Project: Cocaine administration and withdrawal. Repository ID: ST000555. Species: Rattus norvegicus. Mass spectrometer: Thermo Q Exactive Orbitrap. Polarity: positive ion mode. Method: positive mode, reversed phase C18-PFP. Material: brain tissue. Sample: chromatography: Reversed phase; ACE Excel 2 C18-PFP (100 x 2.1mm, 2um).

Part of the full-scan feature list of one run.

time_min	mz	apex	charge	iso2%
1.16	215.2	7.1e4	-	-
1.16	261.1	6.7e4	-	-
1.16	286.0	5.7e4	-	-
1.16	415.1	5.0e4	-	-
1.16	454.2	3.7e4	1	24
1.17	258.1	1.1e5	1	-
1.17	224.1	7.3e4	-	-
1.17	250.1	6.8e4	-	-
1.17	262.2	4.3e4	-	-
1.17	394.0	4.2e4	1	-
1.17	197.0	3.7e4	-	-
1.17	416.8	2.7e4	-	-
1.17	113.2	4.3e4	-	-
1.17	143.2	2.6e4	-	-
1.19	80.3	4.9e4	-	-
1.19	88.2	5.5e4	-	-
1.21	594.2	4.1e4	1	-
1.21	596.4	3.1e4	1	-
1.22	667.2	7.6e4	-	-
1.22	286.3	6.7e4	1	-
1.22	324.0	4.9e4	-	-
1.22	228.3	3.2e4	-	-
1.22	576.8	2.9e4	-	-
1.23	283.1	4.0e4	1	-
1.23	675.8	9.4e4	-	-
1.23	648.8	9.0e4	1	5
1.23	372.1	3.1e4	-	-
1.23	309.6	2.5e4	-	-
1.24	972.9	6.2e4	-	-
1.24	247.2	5.0e4	-	-
1.24	649.6	4.0e4	1	-
1.24	684.5	3.6e4	-	-
1.24	159.2	3.3e4	-	-
1.24	236.0	2.9e4	-	-
1.24	211.1	2.8e4	-	-
1.24	758.9	2.6e4	-	-
1.25	730.0	9.6e4	1	-
1.25	819.4	6.7e4	-	-
1.25	658.7	4.8e4	-	-
1.25	765.4	4.1e4	-	-
1.25	758.2	4.0e4	-	-
1.25	175.2	4.0e4	-	-
1.25	749.9	2.9e4	1	-
1.25	905.8	2.7e4	-	-
1.25	987.2	2.6e4	-	-
1.25	897.5	2.6e4	-	-
1.26	738.3	9.6e4	-	-
1.26	821.4	8.3e4	-	-
1.26	810.9	8.3e4	1	-
1.26	460.0	6.9e4	-	-
1.26	846.8	4.9e4	1	21
1.26	406.1	4.7e4	-	-
1.26	839.8	3.5e4	1	-
1.26	766.3	3.4e4	-	-
1.26	144.2	3.4e4	-	-
1.26	208.2	3.1e4	-	-
1.26	892.1	3.1e4	-	-
1.26	920.4	2.8e4	-	-
1.26	325.0	2.7e4	1	-
1.27	977.9	3.9e4	1	18
1.27	927.9	2.6e4	-	-
1.27	158.2	2.6e4	-	-
1.28	986.2	1.0e5	-	-
1.28	360.2	7.9e4	1	-
1.28	973.9	7.0e4	1	-
1.28	985.3	6.7e4	-	-
1.28	990.8	1.1e5	1	20
1.28	478.2	7.7e4	1	-
1.28	965.5	3.9e4	1	-
1.29	281.9	1.1e5	-	-
1.29	304.8	4.7e4	-	-
1.29	138.4	4.1e4	-	-
1.30	205.2	5.6e4	-	-
1.30	177.1	5.3e4	-	-
1.30	386.1	2.9e4	-	-
1.30	273.8	2.6e4	-	-
1.30	330.8	1.1e5	-	-
1.30	146.3	7.4e4	-	-
1.30	161.3	5.5e4	-	-
1.30	353.0	4.8e4	-	-
1.30	376.2	4.2e4	-	-
1.30	172.2	3.3e4	-	-
1.31	279.3	1.0e5	-	-
1.31	222.2	9.7e4	-	-
1.31	253.1	6.6e4	-	-
1.31	152.2	5.4e4	-	-
1.31	448.9	4.0e4	-	-
1.31	217.1	3.9e4	-	-
1.31	208.2	3.7e4	-	-
1.31	216.2	2.6e4	-	-
1.31	254.2	2.5e4	-	-
1.32	148.1	9.4e4	-	-
1.32	268.2	4.5e4	-	-
1.32	288.4	3.0e4	-	-
1.32	283.2	3.0e4	-	-
1.32	331.5	2.6e4	-	-
1.33	157.2	4.8e4	-	-
1.33	193.2	4.5e4	-	-
1.33	276.2	2.9e4	-	-
1.33	749.9	3.8e4	1	-
1.33	189.2	3.8e4	-	-
1.33	385.2	3.6e4	-	-
1.34	487.9	1.1e5	-	-
1.34	330.0	8.3e4	-	-
1.34	113.1	6.8e4	-	-
1.34	329.2	3.3e4	-	-
1.34	542.0	3.3e4	1	-
1.34	785.3	2.7e4	-	-
1.34	448.2	2.6e4	-	-
1.35	261.8	8.2e4	-	-
1.35	117.2	3.3e4	-	-
1.35	370.2	3.3e4	-	-
1.35	915.8	3.0e4	-	-
1.35	140.2	2.9e4	-	-
1.36	425.8	7.1e4	-	-
1.36	421.2	4.3e4	1	-
1.36	366.7	2.7e4	-	-
1.36	206.2	1.1e5	-	-
1.36	302.9	3.7e4	-	-
1.36	100.2	3.5e4	-	-
1.36	411.3	3.0e4	1	-
1.37	278.1	9.7e4	-	-
1.37	201.1	5.7e4	-	-
1.37	235.0	4.8e4	-	-
1.37	400.0	4.7e4	-	-
1.37	209.5	3.5e4	-	-
1.37	508.2	2.6e4	-	-
1.37	425.1	2.9e4	-	-
1.37	579.4	2.8e4	1	-
1.38	242.2	7.7e4	-	-
1.38	255.3	5.9e4	-	-
1.38	510.2	3.1e4	1	29
1.39	383.1	1.0e5	1	-
1.39	180.2	8.1e4	-	-
1.39	232.1	5.9e4	-	-
1.39	440.0	5.7e4	-	-
1.39	530.3	3.9e4	1	-
1.39	293.8	3.8e4	-	-
1.39	141.2	3.8e4	-	-
1.39	200.1	3.7e4	-	-
1.39	482.6	3.1e4	-	-
1.39	364.1	2.9e4	-	-
1.39	325.0	2.7e4	-	-
1.39	549.1	2.6e4	-	-
1.39	409.0	2.5e4	-	-
1.39	353.6	5.8e4	1	-
1.39	101.2	5.7e4	-	-
1.39	408.0	4.6e4	-	-
1.39	236.1	4.6e4	-	-
1.39	389.2	2.8e4	-	-
1.39	593.5	2.7e4	1	-
1.39	392.9	2.5e4	-	-
1.40	258.1	8.7e4	-	-
1.40	287.2	5.0e4	-	-
1.40	226.2	4.3e4	-	-
1.40	280.2	3.8e4	-	-
1.40	218.1	3.6e4	-	-
1.40	262.2	3.2e4	-	-
1.40	323.0	2.5e4	-	-
1.41	357.1	7.2e4	1	-
1.41	334.6	4.3e4	-	-
1.41	335.4	2.8e4	-	-
1.41	305.2	1.1e5	1	28
1.41	103.2	5.3e4	-	-
1.41	230.2	4.9e4	-	-
1.41	304.4	3.3e4	-	-
1.41	288.2	3.1e4	-	-
1.42	259.1	1.1e5	-	-
1.42	346.1	4.4e4	-	-
1.42	276.1	4.3e4	-	-
1.42	221.1	4.2e4	-	-
1.42	397.1	3.8e4	-	-
1.42	347.2	2.9e4	-	-
1.43	260.2	5.0e4	-	-
1.43	208.1	4.6e4	-	-
1.43	289.0	4.5e4	-	-
1.43	359.9	5.7e4	-	-
1.43	343.1	4.1e4	-	-
1.43	339.1	3.5e4	-	-
1.43	340.1	3.0e4	-	-
1.44	162.0	1.0e5	-	-
1.44	190.2	3.9e4	-	-
1.44	175.1	3.8e4	-	-
1.44	339.4	3.3e4	-	-
1.44	117.2	2.8e4	-	-
1.45	176.2	4.6e4	-	-
1.45	295.3	3.8e4	-	-
1.45	219.2	3.5e4	-	-
1.45	211.0	3.4e4	-	-
1.45	220.1	2.8e4	-	-
1.45	468.4	9.0e4	-	-
1.45	268.1	8.3e4	-	-
1.45	585.8	4.8e4	1	10
1.45	568.9	3.3e4	1	-
1.45	446.1	3.0e4	-	-
1.46	812.9	6.9e4	-	-
1.46	446.0	3.7e4	-	-
1.46	348.7	3.0e4	-	-
1.46	501.1	2.9e4	1	-
1.47	700.0	1.1e5	1	15
1.47	333.8	9.3e4	-	-
1.47	237.2	4.4e4	-	-
1.47	275.2	3.8e4	-	-
1.48	192.0	1.0e5	-	-
1.48	389.8	8.8e4	1	-
1.48	191.3	4.4e4	-	-
1.48	203.2	3.7e4	-	-
1.48	335.0	3.5e4	-	-
1.48	348.3	3.1e4	-	-
1.48	238.2	3.0e4	-	-
1.48	261.5	7.3e4	-	-
1.48	210.0	4.2e4	-	-
1.48	352.2	4.1e4	-	-
1.48	299.9	4.0e4	-	-
1.48	294.0	3.6e4	-	-
1.48	230.7	2.6e4	-	-
1.49	593.0	5.6e4	1	-
1.49	95.6	3.2e4	-	-
1.50	819.6	9.8e4	-	-
1.50	566.8	5.9e4	1	-
1.50	152.2	4.4e4	-	-
1.50	329.1	7.5e4	1	-
1.50	176.2	7.4e4	-	-
1.50	412.8	6.3e4	1	29
1.50	431.2	6.3e4	-	-
1.51	966.7	6.2e4	-	-
1.51	803.8	5.2e4	1	-
1.51	278.3	3.3e4	-	-
1.51	831.8	2.5e4	-	-
1.52	564.7	8.3e4	1	-
1.52	303.0	4.6e4	-	-
1.52	357.1	3.5e4	-	-
1.52	207.6	2.9e4	-	-
1.52	519.0	2.7e4	-	-
1.52	833.9	2.6e4	-	-
1.52	670.3	2.5e4	-	-
1.52	508.0	2.7e4	-	-
1.52	561.5	2.6e4	-	-
1.53	399.2	1.1e5	-	-
1.53	247.4	3.2e4	-	-
1.53	280.1	3.1e4	-	-
1.53	522.2	2.5e4	-	-
1.54	375.1	5.8e4	-	-
1.54	257.2	5.4e4	-	-
1.54	391.1	3.4e4	-	-
1.54	510.1	3.2e4	-	-
1.54	541.1	2.7e4	-	-
1.54	387.7	2.6e4	-	-
1.55	586.5	4.1e4	-	-
1.55	397.2	3.5e4	1	-
1.55	248.9	3.5e4	-	-
1.55	390.3	2.5e4	-	-
1.56	372.1	3.9e4	-	-
1.56	272.2	2.9e4	-	-
1.56	96.2	8.2e4	-	-
1.56	467.4	4.6e4	-	-
1.56	290.0	2.8e4	-	-
1.56	437.7	2.5e4	-	-
1.57	140.2	5.9e4	-	-
1.57	281.2	5.1e4	-	-
1.57	302.9	4.6e4	-	-
1.57	317.0	4.5e4	-	-
1.57	203.2	3.6e4	-	-
1.58	253.0	5.7e4	-	-
1.58	318.1	4.5e4	-	-
1.58	252.3	3.0e4	-	-
1.58	271.1	8.2e4	-	-
1.58	334.8	2.8e4	-	-
1.59	270.2	3.8e4	-	-
1.60	237.2	5.6e4	-	-
1.60	404.2	2.8e4	-	-
1.60	212.1	1.0e5	-	-
1.60	243.3	7.9e4	-	-
1.60	485.4	6.0e4	1	16
1.60	190.2	3.4e4	-	-
1.61	488.7	1.0e5	1	-
1.61	586.6	5.3e4	1	11
1.61	189.1	4.2e4	-	-
1.61	226.2	3.4e4	-	-
1.61	369.2	2.5e4	-	-
1.61	456.0	6.1e4	-	-
1.62	194.2	6.3e4	-	-
1.62	472.3	4.8e4	1	27
1.62	453.7	3.8e4	-	-
1.63	259.2	5.3e4	-	-
1.63	221.2	4.9e4	-	-
1.63	327.2	3.7e4	-	-
1.63	393.1	3.6e4	1	-
1.63	431.6	3.0e4	-	-
1.64	389.2	2.9e4	-	-
1.65	253.2	4.1e4	-	-
1.65	228.1	3.1e4	-	-
1.65	210.1	7.4e4	-	-
1.65	264.1	6.6e4	-	-
1.65	234.1	5.1e4	-	-
1.65	339.2	5.1e4	-	-
1.65	454.9	4.2e4	-	-
1.65	360.2	2.6e4	-	-
1.66	215.1	3.1e4	-	-
1.67	186.1	9.0e4	-	-
1.67	144.3	4.8e4	-	-
1.67	257.1	4.1e4	-	-
1.67	200.1	3.4e4	-	-
1.67	214.2	2.8e4	-	-
1.67	239.2	4.7e4	-	-
1.68	302.2	5.1e4	-	-
1.68	293.1	5.1e4	-	-
1.68	182.1	4.8e4	-	-
1.68	298.2	3.8e4	-	-
1.69	119.2	4.5e4	-	-
1.69	283.1	2.7e4	-	-
1.69	284.3	2.5e4	-	-
1.69	411.9	4.4e4	-	-
1.69	315.2	3.9e4	-	-
1.69	373.1	3.1e4	-	-
1.69	481.8	2.9e4	-	-
1.69	351.2	2.5e4	-	-
1.70	319.3	7.7e4	-	-
1.70	179.2	5.6e4	-	-
1.70	226.1	3.4e4	-	-
1.70	117.2	2.8e4	-	-
1.70	255.2	2.5e4	-	-
1.71	404.2	4.4e4	-	-
1.71	540.1	3.0e4	-	-
1.71	405.2	2.6e4	-	-
1.72	213.1	3.5e4	-	-
1.72	398.3	2.5e4	-	-
1.73	366.1	8.3e4	1	18
1.73	413.2	7.4e4	1	12
1.73	100.2	6.9e4	-	-
1.73	162.1	6.7e4	-	-
1.73	217.1	5.3e4	-	-
1.73	150.1	9.5e4	-	-
1.73	279.2	6.2e4	-	-
1.73	241.2	3.7e4	-	-
1.74	485.5	5.0e4	1	-
1.74	267.1	3.0e4	-	-
1.75	269.1	5.7e4	-	-
1.75	411.3	3.6e4	-	-
1.75	416.9	3.4e4	-	-
1.75	505.6	2.5e4	-	-
1.76	308.2	2.6e4	-	-
1.77	301.0	1.0e5	-	-
1.77	283.0	7.7e4	1	-
1.77	346.1	5.9e4	-	-
1.77	223.2	5.2e4	-	-
1.77	364.1	2.7e4	-	-
1.77	275.9	2.5e4	-	-
1.78	96.0	9.7e4	-	-
1.78	216.1	6.1e4	-	-
1.78	204.2	4.9e4	-	-
1.78	226.2	3.4e4	-	-
1.78	247.2	3.2e4	-	-
1.78	358.0	3.1e4	-	-
1.78	378.0	2.9e4	-	-
1.79	201.1	8.2e4	-	-
1.79	184.1	4.6e4	-	-
1.80	228.2	5.4e4	-	-
1.80	220.1	5.1e4	-	-
1.80	455.2	3.3e4	-	-
1.80	177.0	3.2e4	-	-
1.80	243.1	3.1e4	-	-
1.80	197.0	2.9e4	-	-
1.80	193.2	2.6e4	-	-
1.81	424.5	2.6e4	-	-
1.81	423.8	4.9e4	-	-
1.81	222.2	3.9e4	-	-
1.81	237.2	2.5e4	-	-
1.82	95.5	4.8e4	-	-
1.82	105.2	3.8e4	-	-
1.82	333.2	3.1e4	-	-
1.83	214.1	2.8e4	-	-
1.84	257.1	8.5e4	-	-
1.84	185.2	6.6e4	-	-
1.84	385.0	5.0e4	1	-
1.84	264.2	2.5e4	-	-
1.85	251.2	1.0e5	1	-
1.85	522.1	2.8e4	-	-
1.85	161.3	4.7e4	-	-
1.85	324.2	3.0e4	-	-
1.85	231.2	2.9e4	-	-
1.85	377.1	2.8e4	-	-
1.86	586.7	3.7e4	-	-
1.86	532.7	2.7e4	-	-
1.87	305.1	5.1e4	-	-
1.87	533.1	4.3e4	-	-
1.87	218.1	4.0e4	-	-
1.87	532.2	3.7e4	-	-
1.87	400.2	3.5e4	-	-
1.87	317.2	2.6e4	-	-
1.87	317.9	1.1e5	1	-
1.87	144.2	7.9e4	-	-
1.87	344.9	4.0e4	-	-
1.87	287.1	3.3e4	-	-
1.88	338.3	7.6e4	-	-
1.88	171.1	4.0e4	-	-
1.88	243.3	1.1e5	-	-
1.88	264.1	5.7e4	-	-
1.88	302.3	5.6e4	-	-
1.88	244.0	3.6e4	-	-
